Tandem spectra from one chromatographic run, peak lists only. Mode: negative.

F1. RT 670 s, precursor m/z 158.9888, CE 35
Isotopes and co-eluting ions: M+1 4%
59.014 100
60.017 2
61.018 5

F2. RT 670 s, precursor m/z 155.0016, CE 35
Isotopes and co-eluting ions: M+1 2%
59.014 100
76.970 2

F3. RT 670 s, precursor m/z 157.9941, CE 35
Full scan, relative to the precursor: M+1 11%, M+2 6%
59.014 100
60.017 25

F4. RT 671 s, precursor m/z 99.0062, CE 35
50.469 20
58.163 18
59.013 85
60.993 100
85.435 22

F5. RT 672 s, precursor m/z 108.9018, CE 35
51.122 100
51.772 96
65.612 86
66.703 94
76.550 78
89.190 99
103.207 81

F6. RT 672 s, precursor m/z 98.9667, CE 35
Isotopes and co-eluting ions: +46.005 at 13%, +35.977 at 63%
53.068 20
57.987 21
59.013 51
60.993 100
85.971 22

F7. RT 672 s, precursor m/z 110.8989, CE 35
51.747 88
55.429 95
63.390 100
67.986 91
68.736 94
94.167 98

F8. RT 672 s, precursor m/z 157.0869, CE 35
59.014 100

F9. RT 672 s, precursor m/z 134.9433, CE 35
55.725 45
59.013 100
60.516 54
87.378 46
99.539 49
99.925 55

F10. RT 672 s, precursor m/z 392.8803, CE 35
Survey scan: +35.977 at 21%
55.015 18
59.013 100
74.096 24
83.048 23
98.962 24
153.046 20
156.990 43
168.894 22
201.007 26
242.989 22
277.340 25

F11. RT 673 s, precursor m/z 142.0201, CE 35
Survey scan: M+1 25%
59.014 100
60.017 13
69.019 5
91.870 5
96.904 5

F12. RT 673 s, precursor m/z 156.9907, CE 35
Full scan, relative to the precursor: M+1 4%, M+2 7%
59.014 100

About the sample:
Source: Vibrio cholerae
Instrument: Thermo Fusion Orbitrap
Method: hilic neg
Strain: N16961 background
Material: bacterial cells
Run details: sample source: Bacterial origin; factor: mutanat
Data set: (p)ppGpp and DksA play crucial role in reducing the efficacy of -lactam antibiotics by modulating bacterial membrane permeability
